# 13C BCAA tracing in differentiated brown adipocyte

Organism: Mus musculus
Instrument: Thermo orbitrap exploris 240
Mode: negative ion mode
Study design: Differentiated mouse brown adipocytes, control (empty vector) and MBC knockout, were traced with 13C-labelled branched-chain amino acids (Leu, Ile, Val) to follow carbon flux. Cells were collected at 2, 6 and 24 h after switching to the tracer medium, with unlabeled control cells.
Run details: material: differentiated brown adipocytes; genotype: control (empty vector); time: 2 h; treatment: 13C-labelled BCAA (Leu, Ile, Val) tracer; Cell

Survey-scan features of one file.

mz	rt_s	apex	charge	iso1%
311.169	121	2.3e5	-	-
237.007	121	2.3e5	-	-
281.249	121	2.3e5	1	30
117.036	121	2.3e5	-	-
170.997	121	2.3e5	-	-
151.056	121	2.2e5	-	-
325.185	121	2.0e5	-	-
203.087	121	1.9e5	-	-
195.051	121	1.7e5	-	-
216.107	121	1.6e5	-	-
150.056	121	1.5e5	-	-
374.949	121	1.4e5	-	-
147.012	121	1.3e5	-	-
122.979	121	1.2e5	-	-
121.992	121	1.1e5	-	-
419.131	121	1.1e5	-	-
339.200	121	1.1e5	-	-
265.108	121	1.1e5	-	-
434.266	121	9.9e4	-	-
159.030	121	9.9e4	-	-
209.084	121	9.9e4	-	-
207.082	121	9.7e4	-	-
297.153	121	9.7e4	-	-
203.056	121	8.5e4	-	-
125.036	121	7.8e4	-	-
222.070	121	7.6e4	-	-
238.039	121	7.4e4	-	-
160.025	121	7.1e4	-	-
164.035	122	7.1e5	1	10
85.029	122	6.5e5	-	-
148.041	122	5.9e5	-	-
117.019	122	5.4e5	-	-
355.088	122	4.8e5	-	-
215.023	122	4.3e5	-	-
193.026	122	2.6e5	-	-
336.964	122	2.4e5	-	-
203.086	122	2.3e5	-	-
292.977	122	1.8e5	-	-
201.113	122	1.6e5	-	-
202.090	122	1.5e5	-	-
315.927	122	1.5e5	-	-
275.086	122	1.4e5	-	-
152.010	122	1.2e5	-	-
227.165	122	1.2e5	-	-
136.991	122	1.1e5	-	-
267.054	122	1.1e5	-	-
199.134	122	1.1e5	-	-
162.077	122	1.0e5	-	-
98.025	122	1.0e5	-	-
151.069	122	9.0e4	-	-
201.071	122	7.6e4	-	-
245.140	122	7.5e4	-	-
297.244	122	7.4e4	-	-
165.067	123	6.1e5	1	12
153.065	123	5.6e5	-	-
175.025	123	4.7e5	-	-
347.280	123	3.8e5	1	24
281.124	123	3.8e5	-	-
267.091	123	2.4e5	-	-
199.978	123	1.7e5	-	-
159.066	123	1.7e5	-	-
185.118	123	1.4e5	-	-
88.040	123	1.3e5	-	-
294.179	123	1.3e5	-	-
206.021	123	1.3e5	-	-
239.023	123	1.2e5	-	-
207.005	123	1.2e5	-	-
202.097	123	1.1e5	-	-
342.087	123	1.0e5	-	-
474.908	123	1.0e5	-	-
194.054	123	9.9e4	-	-
169.087	123	8.8e4	-	-
269.212	123	7.2e4	-	-
145.014	123	7.0e4	-	-
129.014	123	3.7e5	-	-
163.040	123	3.2e5	-	-
114.028	123	1.9e5	-	-
175.043	123	1.9e5	-	-
150.023	123	1.6e5	-	-
235.182	123	1.6e5	-	-
412.905	123	1.4e5	-	-
169.062	123	1.2e5	-	-
133.996	123	9.6e4	-	-
212.028	123	9.2e4	-	-
160.974	123	8.3e4	-	-
116.035	123	7.3e4	-	-
167.083	123	7.0e4	-	-
221.067	124	7.3e5	-	-
396.931	124	3.5e5	-	-
509.289	124	3.1e5	1	33
248.000	124	2.3e5	-	-
311.044	124	2.2e5	-	-
152.006	124	2.0e5	-	-
202.089	124	1.4e5	-	-
112.015	124	1.3e5	-	-
126.031	124	1.1e5	-	-
330.956	124	1.0e5	-	-
179.071	124	9.9e4	-	-
116.072	124	9.3e4	-	-
269.249	124	9.3e4	-	-
127.017	125	1.0e6	-	-
168.067	125	7.8e5	-	-
202.072	125	5.7e5	-	-
285.011	125	3.6e5	-	-
253.021	125	2.7e5	-	-
260.000	125	2.6e5	-	-
178.051	125	2.5e5	-	-
208.083	125	2.1e5	-	-
226.043	125	2.0e5	-	-
161.046	125	1.7e5	-	-
265.075	125	1.7e5	-	-
255.961	125	1.6e5	-	-
153.004	125	1.4e5	-	-
292.192	125	1.2e5	-	-
295.140	125	1.2e5	-	-
158.977	125	1.1e5	-	-
233.067	125	9.5e4	-	-
287.140	125	8.2e4	-	-
265.148	125	7.6e4	-	-
408.879	125	7.4e4	-	-
208.028	125	7.3e4	-	-
183.087	126	8.8e5	-	-
137.046	126	3.4e5	-	-
288.951	126	2.4e5	-	-
184.029	126	2.3e5	-	-
166.062	126	1.7e5	-	-
114.936	126	1.5e5	-	-
147.030	126	1.5e5	-	-
152.986	126	1.0e5	-	-
352.938	126	1.0e5	-	-
276.943	126	1.0e5	-	-
156.944	126	9.1e4	-	-
243.054	126	9.0e4	-	-
220.046	126	8.9e4	-	-
327.058	126	6.9e4	-	-
162.020	127	1.8e5	-	-
159.103	127	1.6e5	-	-
103.004	127	1.6e5	-	-
307.047	127	1.5e5	-	-
207.051	127	1.5e5	-	-
231.087	127	1.1e5	-	-
345.091	127	9.4e4	-	-
127.015	127	8.4e4	-	-
83.025	127	8.1e4	-	-
74.025	127	7.4e4	-	-
222.098	127	7.2e4	-	-
72.993	128	5.9e5	-	-
227.202	128	3.5e5	-	-
375.311	128	2.1e5	-	-
308.135	128	1.4e5	-	-
161.036	128	1.2e5	-	-
277.014	128	1.2e5	-	-
205.035	128	8.4e4	-	-
126.020	128	8.3e4	-	-
249.052	128	8.2e4	-	-
154.037	128	8.2e4	-	-
84.009	128	8.0e4	-	-
195.041	128	7.9e4	-	-
116.935	128	7.7e4	-	-
99.009	129	5.6e5	1	15
284.268	129	3.2e5	-	-
414.887	129	2.5e5	-	-
233.010	129	1.5e5	-	-
144.030	129	1.3e5	-	-
234.008	129	1.1e5	-	-
256.958	129	1.0e5	-	-
163.051	129	7.4e4	-	-
151.058	129	4.0e5	-	-
270.935	129	2.0e5	-	-
330.902	129	1.9e5	-	-
103.040	129	1.7e5	-	-
146.025	129	1.6e5	-	-
170.046	129	1.5e5	-	-
223.046	129	1.5e5	-	-
474.854	129	1.5e5	-	-
178.044	129	1.5e5	-	-
336.910	129	1.2e5	-	-
122.973	129	1.1e5	-	-
370.954	129	1.1e5	-	-
296.974	129	9.8e4	-	-
373.296	129	9.2e4	-	-
130.015	129	7.8e4	-	-
257.076	129	7.5e4	-	-
365.117	130	5.8e5	1	19
319.011	130	3.2e5	-	-
202.087	130	2.8e5	-	-
199.171	130	2.5e5	-	-
151.066	130	2.3e5	-	-
171.139	130	2.1e5	-	-
132.038	130	1.8e5	-	-
234.098	130	1.6e5	-	-
230.024	130	1.4e5	-	-
474.965	130	1.2e5	-	-
234.976	130	1.2e5	-	-
197.012	130	1.2e5	-	-
301.000	130	1.2e5	-	-
196.025	130	1.1e5	-	-
483.273	130	9.3e4	-	-
222.953	130	8.9e4	-	-
238.065	130	8.9e4	-	-
200.002	130	8.8e4	-	-
173.118	130	8.7e4	-	-
117.056	130	8.6e4	-	-
168.989	130	8.4e4	-	-
337.024	130	8.1e4	-	-
111.009	130	7.5e4	-	-
257.016	130	7.1e4	-	-
250.969	131	2.0e5	-	-
238.093	131	1.9e5	-	-
392.905	131	1.8e5	-	-
223.020	131	1.7e5	-	-
327.130	131	1.7e5	-	-
241.217	131	1.6e5	-	-
338.964	131	1.3e5	-	-
167.035	131	1.2e5	-	-
294.120	131	1.2e5	-	-
375.894	131	1.1e5	-	-
187.098	131	1.0e5	-	-
180.030	131	8.9e4	-	-
244.138	131	8.5e4	-	-
184.938	131	7.8e4	-	-
163.061	131	7.0e4	-	-
157.123	132	4.0e5	-	-
163.040	132	3.2e5	-	-
277.074	132	1.3e5	-	-
145.087	132	1.1e5	-	-
309.071	132	8.9e4	-	-
169.027	132	8.3e4	-	-
214.049	133	1.9e5	-	-
193.026	133	1.4e5	-	-
118.970	133	9.8e4	-	-
208.935	133	9.6e4	-	-
303.086	133	8.9e4	-	-
272.991	133	7.8e4	-	-
143.108	133	7.2e4	-	-
203.086	134	1.7e5	-	-
173.082	134	7.2e4	-	-
306.131	135	4.9e5	1	13
271.059	135	2.1e5	-	-
202.073	135	4.7e5	-	-
171.997	135	4.4e5	-	-
96.960	135	2.0e5	-	-
230.953	135	1.0e5	-	-
253.000	136	5.9e5	-	-
228.956	136	2.8e5	-	-
364.983	136	2.4e5	-	-
282.086	136	9.1e4	-	-
357.082	136	8.9e4	-	-
399.071	136	7.7e4	-	-
255.975	137	9.6e5	-	-
271.949	137	1.3e5	-	-
109.942	137	7.7e4	-	-
238.011	137	7.1e4	-	-
335.003	137	7.0e4	-	-
287.089	138	9.9e5	1	12
235.082	138	4.7e5	-	-
295.104	138	2.9e5	-	-
107.050	138	9.5e4	-	-
122.979	138	8.1e4	-	-
191.013	139	6.5e5	-	-
265.041	139	4.1e5	1	12
116.973	139	2.1e5	-	-
340.952	139	1.2e5	-	-
198.980	139	7.2e4	-	-
425.930	139	6.9e4	-	-
349.104	140	1.3e5	-	-
264.048	140	1.2e5	-	-
245.114	140	1.1e5	-	-
273.056	140	8.4e4	-	-
143.992	140	2.5e5	-	-
261.038	140	1.4e5	-	-
151.058	140	1.4e5	-	-
183.044	141	5.7e5	-	-
298.078	141	2.3e5	-	-
182.989	141	1.8e5	-	-
187.019	141	1.0e5	-	-
325.151	142	5.1e5	1	14
185.022	142	3.0e5	-	-
228.028	142	2.6e5	-	-
328.125	142	2.1e5	-	-
87.045	142	1.6e5	-	-
101.024	143	5.8e5	-	-
301.106	143	1.7e5	-	-
212.041	143	1.1e5	-	-
179.989	144	5.8e5	-	-
299.077	144	4.6e5	1	16
79.957	144	2.5e5	-	-
217.018	145	8.0e4	-	-
255.047	145	3.3e5	-	-
219.990	145	2.6e5	-	-
316.036	145	7.1e4	-	-
203.033	146	6.5e5	-	-
241.060	146	7.9e4	-	-
268.079	146	7.8e4	-	-
178.988	147	1.1e5	-	-
268.021	147	7.9e4	-	-
205.083	147	7.9e4	-	-
94.981	148	5.6e5	-	-
113.991	148	2.7e5	-	-
211.028	148	1.9e5	-	-
99.009	148	1.7e5	-	-
206.007	148	1.6e5	-	-
193.072	149	1.4e5	-	-
167.997	149	1.1e5	-	-
97.041	150	1.0e5	-	-
164.021	151	3.3e5	-	-
253.093	151	2.3e5	-	-
225.098	151	2.1e5	-	-
181.018	151	1.2e5	-	-
202.074	152	2.8e5	-	-
161.914	152	9.3e4	-	-
351.221	152	7.1e4	-	-
229.049	152	6.9e4	-	-
242.176	153	5.9e5	1	15
165.019	154	8.6e5	1	10
139.982	154	3.3e5	-	-
87.006	154	2.4e5	-	-
135.066	154	1.2e5	-	-
116.035	154	8.4e4	-	-
401.240	154	2.3e5	1	27
90.018	154	1.5e5	-	-
137.983	154	7.5e4	-	-
338.042	154	7.3e4	-	-
221.018	154	6.9e4	-	-
202.072	155	5.1e5	-	-
203.074	155	3.6e5	-	-
202.090	155	1.7e5	-	-
316.921	155	1.4e5	-	-
341.040	155	9.2e4	-	-
243.899	155	7.4e4	-	-
509.289	156	5.9e5	1	22
238.938	156	1.5e5	-	-
182.997	156	1.5e5	-	-
289.033	156	9.6e4	-	-
280.068	157	3.0e5	-	-
231.028	157	2.7e5	-	-
231.944	157	2.6e5	-	-
207.953	157	2.3e5	-	-
163.040	157	1.9e5	-	-
114.995	157	1.7e5	-	-
162.940	157	1.5e5	-	-
270.089	157	1.4e5	-	-
384.098	157	1.4e5	-	-
332.963	157	7.7e4	-	-
234.970	157	7.4e4	-	-
195.088	158	6.5e5	-	-
90.019	158	3.0e5	-	-
498.290	158	3.0e5	1	34
203.086	158	3.0e5	-	-
113.991	158	2.7e5	-	-
417.003	158	1.3e5	-	-
124.984	158	1.2e5	-	-
126.905	158	9.0e4	-	-
135.971	158	8.2e4	-	-
736.007	158	7.7e4	-	-
359.078	158	7.2e4	-	-
432.976	158	7.2e4	-	-
244.897	158	7.0e4	-	-
307.005	159	6.8e5	1	10
279.029	159	3.5e5	1	15
322.979	159	1.3e5	-	-
392.919	159	1.2e5	-	-
225.044	159	1.2e5	-	-
356.171	159	8.1e4	-	-
255.968	159	7.5e4	-	-
247.985	160	7.8e5	-	-
212.981	160	5.1e5	1	8
202.070	160	3.1e5	-	-
195.945	160	2.7e5	-	-
171.043	160	2.2e5	-	-
149.046	160	1.8e5	-	-
278.052	160	1.3e5	-	-
173.040	160	8.9e4	-	-
383.940	160	7.8e4	-	-
322.047	160	7.7e4	-	-
443.089	160	6.8e4	-	-
202.072	161	7.1e5	-	-
131.071	161	4.7e5	1	8
137.092	161	4.2e5	-	-
307.942	161	2.8e5	-	-
281.985	161	2.0e5	-	-
87.001	161	1.5e5	-	-
187.960	161	1.4e5	-	-
86.999	161	1.1e5	-	-
87.030	161	8.3e4	-	-
364.963	161	8.0e4	-	-
86.997	161	7.9e4	-	-
298.963	161	3.2e5	-	-
80.965	161	1.5e5	-	-
201.071	161	7.4e4	-	-
180.034	162	7.7e5	-	-
223.082	162	3.8e5	-	-
79.957	162	2.6e5	-	-
112.004	162	1.9e5	-	-
254.965	162	1.6e5	-	-
483.273	162	1.6e5	1	37
263.959	162	1.0e5	-	-
250.057	162	1.0e5	-	-
215.033	162	9.5e4	-	-
138.986	162	8.9e4	-	-
